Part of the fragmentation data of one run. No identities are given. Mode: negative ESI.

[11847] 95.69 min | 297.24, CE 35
m/z (Th): 297.28 279.96 279.27 269.25 267.12 265.96 261.96 260.96 255.18 254.26 253.30 251.23 250.18 239.28 236.81 233.21 226.11 225.26 216.18 213.05 209.16 203.08 199.94 199.06 198.02 197.10 185.26 184.05 182.98 180.92 170.15 93.12
I(rel): 7 4 62 7 1 2 14 3 1 2 100 4 1 3 6 4 2 9 2 1 1 2 1 1 5 9 1 7 63 1 3 1

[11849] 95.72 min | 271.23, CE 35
m/z (Th): 255.23 253.72 253.08 243.08 241.16 239.62 238.81 235.22 229.11 227.45 226.78 225.17 223.12 211.01 209.19 205.25 199.16 191.31 180.98 179.90 177.15 172.75 171.18 165.00 157.01 147.18 140.94 128.84 92.88 88.84
I(rel): 14 2 100 9 7 2 7 13 2 7 17 99 3 15 10 1 40 7 3 2 3 2 3 4 1 3 3 3 10 38

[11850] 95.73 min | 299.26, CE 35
m/z (Th): 299.00 284.17 283.31 282.60 281.26 279.54 271.19 269.29 266.96 263.94 263.09 261.88 255.28 254.37 253.31 251.37 239.21 237.29 231.08 228.16 227.24 226.01 225.22 212.20 203.30 199.02 185.13 170.90 163.01 155.06 141.09 127.14 114.88 108.80
I(rel): 1 2 19 12 100 2 1 1 3 5 12 9 20 9 39 4 2 3 1 2 7 1 2 3 3 2 5 3 1 5 2 2 4 2

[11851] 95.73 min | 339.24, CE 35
m/z (Th): 339.32 323.31 322.10 321.33 311.37 306.10 301.97 297.32 295.13 293.33 291.37 280.97 277.32 276.36 275.26 271.32 267.20 265.10 253.07 245.36 240.07 238.94 227.01 225.25 211.17 198.07 197.16 184.01 182.98 169.96 144.98 129.81 118.97
I(rel): 3 12 3 100 8 1 1 2 2 5 2 2 4 1 5 19 4 2 1 2 1 4 1 2 1 2 5 10 70 2 1 1 1

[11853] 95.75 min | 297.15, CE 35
m/z (Th): 297.13 281.14 279.30 269.14 266.86 264.95 262.02 261.00 254.44 253.29 252.04 239.10 237.05 235.45 234.76 234.10 233.25 225.16 209.36 198.01 196.93 193.30 185.17 184.03 183.06 177.41 169.97 155.09 152.89 139.31
I(rel): 7 3 66 5 1 3 5 4 1 100 3 5 3 2 2 2 6 9 2 5 8 1 3 14 54 1 3 1 2 2

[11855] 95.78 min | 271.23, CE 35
m/z (Th): 257.01 255.36 254.10 253.15 251.29 235.10 229.00 228.10 227.08 225.21 213.13 212.17 211.18 209.22 202.96 202.00 199.16 186.93 184.98 183.27 177.18 174.98 168.71 160.99 157.96 154.15 141.29 121.14 113.06 108.59 92.94 89.01
I(rel): 3 16 7 100 7 9 5 2 53 54 2 4 15 16 4 2 63 4 2 1 5 4 2 2 4 1 8 6 3 4 6 44

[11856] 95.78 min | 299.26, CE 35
m/z (Th): 284.20 283.20 282.32 281.27 280.32 279.24 271.05 264.16 263.31 261.76 257.03 255.29 254.28 253.33 241.84 241.01 239.22 237.23 231.30 227.28 225.18 223.41 215.04 199.26 192.96 189.91 186.13 185.14 177.06 171.27 166.45 155.23 140.94 126.99 122.95 109.15
I(rel): 2 15 10 100 7 1 1 2 16 5 2 30 17 74 1 7 1 5 3 3 3 1 2 5 2 4 2 3 2 5 1 3 2 4 1 2

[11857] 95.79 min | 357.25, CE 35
m/z (Th): 341.26 340.32 339.36 323.36 321.19 315.39 313.11 299.43 297.38 295.33 293.30 289.16 272.99 271.29 269.20 267.18 263.17 257.21 255.21 254.08 243.18 229.13 215.30 213.20 201.05 198.99 185.05 176.99 173.31 171.11 145.00
I(rel): 18 1 100 2 3 2 2 4 4 3 2 1 2 7 1 1 2 5 1 1 2 4 2 1 3 4 2 1 1 3 1

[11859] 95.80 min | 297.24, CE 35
m/z (Th): 297.21 281.36 279.88 279.18 277.19 261.88 255.32 253.30 251.20 239.10 235.48 233.26 225.29 217.21 213.13 211.23 203.20 199.28 197.97 197.08 195.25 185.01 183.99 183.02 169.93 169.02 155.81 140.97 92.92
I(rel): 3 2 2 46 1 10 3 100 3 3 1 3 12 2 3 2 1 4 4 4 2 3 14 67 3 1 1 2 2

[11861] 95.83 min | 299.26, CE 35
m/z (Th): 299.24 283.20 282.31 281.28 280.16 279.39 271.01 270.13 263.95 263.24 262.20 258.14 256.20 255.25 254.29 253.33 241.19 239.14 237.23 227.15 225.34 211.19 199.13 186.04 184.95 183.98 171.24 169.21 155.11 153.13 151.09 143.03 141.19 127.11 113.98 109.14
I(rel): 4 9 9 100 5 7 3 2 10 14 3 1 4 31 14 34 4 10 6 3 6 2 6 2 4 1 5 2 3 3 1 1 6 5 1 2

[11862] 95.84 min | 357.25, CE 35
m/z (Th): 342.17 341.37 340.75 339.38 323.28 321.38 315.45 313.21 311.08 301.37 299.23 297.29 295.17 287.31 285.28 283.34 277.23 273.21 271.22 269.28 267.07 263.27 257.14 243.14 241.27 229.31 227.26 215.11 199.22 185.05 183.06 173.05 171.07 143.12 108.99
I(rel): 1 15 4 100 3 2 2 4 1 2 3 6 2 1 5 3 1 1 3 3 1 3 2 5 1 2 5 2 2 1 1 2 2 1 1

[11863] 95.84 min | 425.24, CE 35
m/z (Th): 410.53 409.15 408.33 407.34 405.58 398.27 397.25 389.44 383.31 381.56 380.24 379.32 367.48 366.87 365.24 363.65 362.16 353.24 350.92 345.50 341.36 340.33 335.15 333.30 329.73 325.23 322.06 313.48 297.48 295.24 277.20 259.20 223.26 210.94 157.30 140.89
I(rel): 7 4 10 100 11 3 6 38 18 25 5 14 3 4 5 21 8 11 4 10 7 7 4 6 4 7 4 5 3 8 3 3 3 3 4 3

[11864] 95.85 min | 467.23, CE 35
m/z (Th): 451.38 450.34 449.35 448.35 423.42 422.59
I(rel): 4 25 100 5 3 2

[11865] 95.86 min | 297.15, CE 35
m/z (Th): 297.18 282.18 281.24 279.34 278.58 269.22 268.14 266.95 261.97 260.96 255.18 253.93 253.23 252.31 251.16 245.01 239.95 239.23 235.11 233.34 226.29 225.23 212.14 198.97 198.21 197.19 195.26 185.17 183.97 183.00 169.93 137.00
I(rel): 12 1 4 60 14 2 3 2 11 1 1 2 100 1 2 2 1 4 2 2 1 10 3 1 4 3 1 5 18 77 4 1

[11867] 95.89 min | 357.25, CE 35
m/z (Th): 341.36 339.32 328.36 325.24 323.31 321.13 315.26 313.18 311.12 309.26 299.15 297.52 295.15 287.42 285.26 271.28 269.10 263.38 261.38 259.24 257.19 243.19 240.97 229.10 214.95 201.22 199.09 187.01 185.11 172.91 171.02 159.08 130.85
I(rel): 22 100 1 2 5 2 4 5 4 3 4 2 3 2 3 3 1 7 2 3 11 7 2 6 3 2 2 3 3 3 5 2 1

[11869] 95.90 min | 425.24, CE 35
m/z (Th): 409.38 408.17 407.29 397.15 395.34 389.34 388.26 383.12 382.33 381.62 380.98 379.99 379.38 371.23 369.88 369.14 367.25 363.53 357.38 353.12 351.09 341.28 340.50 337.30 335.50 327.59 323.47 319.84 315.68 305.19 271.01 251.27 217.20 197.83 195.07 187.21
I(rel): 6 2 100 3 1 6 1 15 4 3 6 3 9 3 2 2 9 34 5 4 6 8 3 2 2 8 3 2 3 7 1 1 3 2 3 1

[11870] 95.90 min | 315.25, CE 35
m/z (Th): 301.45 297.96 297.16 288.19 287.39 285.38 283.05 281.11 270.93 270.04 268.26 267.16 255.06 253.25 250.08 243.23 241.29 240.47 238.85 235.03 231.02 229.07 212.21 198.13 182.96 147.07 127.11 98.75
I(rel): 2 3 100 2 5 1 1 5 11 2 1 1 2 72 3 2 1 1 1 2 1 2 2 3 1 1 2 2

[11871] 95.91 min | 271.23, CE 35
m/z (Th): 258.93 257.01 256.16 255.17 254.29 241.78 234.20 231.00 229.12 228.12 226.10 214.50 212.13 209.02 198.98 183.80 165.27 116.17 94.00 89.14
I(rel): 10 70 100 76 67 24 27 31 34 99 75 31 19 33 45 10 26 20 30 10

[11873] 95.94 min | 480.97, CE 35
m/z (Th): 477.15 465.38 463.40 462.53 461.37 449.24 445.32 444.20 442.35 437.40 435.16 426.40 413.24 402.76 395.39 380.44 369.14 349.09 341.00 339.38 336.25 331.06 329.70 325.22 313.30 312.00 281.11 265.10 261.09 231.09 228.62 219.23 213.08 211.16 187.10 168.94
I(rel): 7 6 97 44 6 14 10 21 12 100 8 9 8 10 7 9 20 9 7 9 10 16 7 8 8 6 75 6 10 22 28 7 15 7 20 19

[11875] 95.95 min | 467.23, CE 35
m/z (Th): 452.58 451.44 450.41 449.35 448.09 433.44 432.19 423.31 421.16 337.12
I(rel): 2 5 33 100 1 1 1 4 2 1

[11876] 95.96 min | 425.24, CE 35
m/z (Th): 408.38 407.29 397.43 389.24 387.24 383.31 381.98 381.15 379.47 364.96 364.27 363.35 357.22 353.31 348.63 343.45 339.39 337.14 334.22 329.61 309.09 298.02 297.27 293.14 282.90 269.38 245.22 226.20 209.00 171.09 169.10 154.92
I(rel): 15 100 4 19 4 10 7 7 9 2 2 43 7 10 7 4 4 2 2 3 2 4 2 2 2 1 1 2 2 1 2 2

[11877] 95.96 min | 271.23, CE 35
m/z (Th): 254.63 244.23 228.63 228.02 226.06 220.19 212.18 211.22 209.13 208.06 202.90 200.25 121.18
I(rel): 100 6 3 53 16 17 18 18 18 8 6 23 3

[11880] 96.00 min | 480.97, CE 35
m/z (Th): 479.16 464.20 463.26 461.51 450.50 448.38 445.21 444.19 437.56 436.72 435.59 434.95 434.25 422.51 419.65 413.65 411.12 401.34 392.39 390.54 381.25 360.42 351.23 341.15 335.17 333.50 331.15 325.02 299.23 281.17 254.13 243.39 231.11 212.89 168.77 166.89
I(rel): 10 13 100 6 11 19 14 11 96 23 14 17 9 7 31 6 7 21 9 11 12 5 14 5 11 4 30 4 6 60 4 4 9 7 18 8

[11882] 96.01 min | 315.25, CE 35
m/z (Th): 298.19 297.36 295.40 289.25 281.62 279.00 272.27 271.15 270.48 269.67 269.01 259.85 257.21 255.12 253.39 246.90 243.05 241.34 227.08 221.03 201.15 165.16 153.07 151.41 127.10 125.06
I(rel): 1 100 1 2 2 2 2 9 1 1 4 3 1 5 36 2 3 3 1 2 2 1 2 1 3 3

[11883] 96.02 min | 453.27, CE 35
m/z (Th): 439.20 438.04 435.27 434.55 417.08 413.20 411.48 409.32 407.35 395.14 391.42 389.50 364.30 341.34 305.36 219.08 200.86 200.10
I(rel): 3 2 10 5 5 1 1 5 100 2 1 2 1 1 1 2 7 3

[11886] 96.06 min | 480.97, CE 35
m/z (Th): 464.56 463.38 462.32 449.39 445.14 444.14 443.15 437.37 436.65 434.83 426.94 422.30 419.48 409.46 393.51 390.16 388.14 380.22 359.40 355.12 352.25 332.23 330.95 294.04 284.09 281.13 259.03 248.41 232.98 230.95 227.77 227.06 219.02 211.10 209.06 168.95
I(rel): 18 80 14 37 18 4 4 100 15 11 5 5 28 6 5 3 3 6 6 4 3 3 13 6 5 39 7 3 4 19 3 5 21 3 3 20

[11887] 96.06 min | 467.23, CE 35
m/z (Th): 451.38 450.41 449.38 448.42 433.16 431.44 423.23 421.08 409.36 404.82 225.14 213.05
I(rel): 3 34 100 4 2 2 2 1 2 1 1 2

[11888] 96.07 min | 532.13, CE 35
m/z (Th): 515.36 514.29 513.51 497.34 496.16 495.42 494.06 489.57 488.51 486.33 480.62 478.67 476.08 471.67 468.38 463.44 442.40 439.36 426.11 387.69 383.13 356.15 355.16 347.57 341.18 327.01 300.01 299.11 285.94 284.92 271.81 271.00 261.43 257.90 243.97 242.90
I(rel): 6 30 7 19 100 7 4 3 7 7 8 3 3 3 8 3 2 5 4 2 12 7 8 4 4 3 2 4 7 13 3 8 3 4 8 5

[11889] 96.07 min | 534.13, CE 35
m/z (Th): 517.54 516.28 515.23 501.49 499.21 498.30 497.31 496.22 492.48 489.38 475.39 473.26 459.07 414.33 393.05 370.17 357.34 342.88 311.49 301.17 299.11 289.22 287.11 285.84 285.08 273.83 272.74 271.76 270.83 268.99 260.08 257.91 245.87 245.03 242.86 175.90
I(rel): 19 35 56 5 21 57 41 100 8 12 6 9 4 5 6 6 8 6 5 5 5 8 13 8 10 8 8 7 10 8 16 7 10 18 7 5

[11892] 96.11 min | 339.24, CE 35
m/z (Th): 339.39 323.26 321.99 321.26 311.39 303.24 296.71 295.25 292.72 285.10 282.07 275.40 271.32 267.28 263.45 255.25 251.25 245.06 239.11 226.13 225.14 198.40 196.98 183.98 182.97 170.96 170.05 169.08 155.15
I(rel): 6 11 2 100 3 3 2 12 2 1 2 6 21 1 2 1 1 2 2 1 2 1 6 11 63 1 4 1 2

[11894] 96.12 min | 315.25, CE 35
m/z (Th): 301.27 297.26 285.33 279.30 271.16 269.72 269.00 257.15 255.33 253.25 243.16 242.19 228.00 227.02 225.04 221.37 213.13 173.01
I(rel): 2 100 1 2 3 1 2 2 2 52 1 1 1 1 1 4 1 1

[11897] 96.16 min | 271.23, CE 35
m/z (Th): 255.16 253.97 253.19 251.34 244.72 241.06 235.85 235.03 227.21 225.77 225.17 216.01 213.11 211.18 207.15 201.03 200.19 199.05 189.02 183.27 182.26 175.66 171.26 167.00 165.12 157.02 108.89 99.00 96.95 93.05 89.11
I(rel): 17 2 100 18 2 7 7 14 30 1 55 1 10 13 1 2 3 19 4 7 2 1 8 6 10 5 2 4 2 1 3

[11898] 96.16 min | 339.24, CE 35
m/z (Th): 339.25 323.28 321.26 311.38 310.26 303.42 300.89 297.02 295.26 293.23 283.98 277.23 275.17 271.37 267.38 254.03 253.24 245.43 243.60 241.13 225.18 197.93 197.07 183.94 182.97 170.00 143.23 128.99 126.99
I(rel): 5 13 100 4 1 2 1 5 4 3 1 2 4 16 1 2 2 4 2 1 1 2 7 6 60 3 2 1 1

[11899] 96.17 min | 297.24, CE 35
m/z (Th): 297.11 282.36 279.23 267.13 261.99 261.25 259.68 254.29 253.25 251.18 249.25 241.04 240.20 239.12 235.38 234.11 233.10 230.07 227.02 226.09 225.29 213.02 212.16 199.30 198.06 197.15 184.06 183.10 181.09 170.15
I(rel): 7 3 58 2 14 1 2 4 100 5 2 1 1 3 2 3 3 2 2 1 13 2 1 1 11 3 19 76 4 2

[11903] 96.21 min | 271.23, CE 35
m/z (Th): 266.75 257.18 255.31 254.08 253.14 242.90 240.70 235.10 228.94 227.92 226.92 225.21 216.93 214.88 211.53 209.40 208.72 207.37 201.83 200.96 199.06 183.05 175.15 170.15 157.22 141.36 128.97 113.02 92.89
I(rel): 3 3 7 3 100 6 2 36 8 5 62 80 3 3 2 18 4 3 4 1 9 4 2 2 3 5 3 2 8

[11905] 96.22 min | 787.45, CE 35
m/z (Th): 769.62 768.77 751.55 750.63 749.56 748.51 741.47 740.82 533.15 501.51 457.38 456.27 455.22 454.24 442.15 441.02
I(rel): 4 3 7 11 4 5 3 3 1 1 25 100 12 7 2 3

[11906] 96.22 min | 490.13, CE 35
m/z (Th): 490.00 475.70 472.47 471.49 455.06 454.26 452.43 451.78 450.81 448.87 446.37 445.48 444.44 443.28 435.82 432.72 431.29 417.24 394.08 240.15
I(rel): 1 1 3 3 3 100 2 1 1 2 2 1 7 2 1 1 1 2 4 2

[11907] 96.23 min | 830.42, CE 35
m/z (Th): 813.52 811.41 808.24 799.88 797.97 794.28 793.27 791.75 784.52 783.87 781.88 775.75 774.07 766.61 758.03 752.20 739.97 738.45 718.00 685.37 669.30 658.76 550.98 546.05 536.26 528.42 513.97 500.12 498.76 495.30 459.69 454.08 355.02 276.82 271.15 267.49
I(rel): 5 51 11 7 8 100 43 59 8 11 8 11 17 6 6 12 11 5 9 34 9 7 6 9 5 5 5 33 7 16 8 7 6 4 4 7

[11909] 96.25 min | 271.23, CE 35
m/z (Th): 271.06 255.17 253.17 245.01 241.02 230.96 229.97 229.05 228.00 227.04 225.26 219.80 213.15 211.17 208.95 199.05 190.93 185.05 181.02 165.09 130.95 111.01 108.95
I(rel): 4 27 72 7 3 2 3 7 5 100 50 3 5 25 7 7 7 4 2 5 8 2 2

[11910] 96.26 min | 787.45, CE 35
m/z (Th): 769.27 751.72 750.69 749.75 748.47 743.21 741.74 731.85 697.45 560.32 457.30 456.23 455.17 454.24 442.04
I(rel): 5 6 8 7 3 1 1 1 2 1 29 100 10 9 2

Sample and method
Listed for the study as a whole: food metagenome, blank sample
Acquired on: LTQ-FT (Thermo Fisher Scientific)
This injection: food: Lactic acid bacteria beverages; organism: food metagenome
Project: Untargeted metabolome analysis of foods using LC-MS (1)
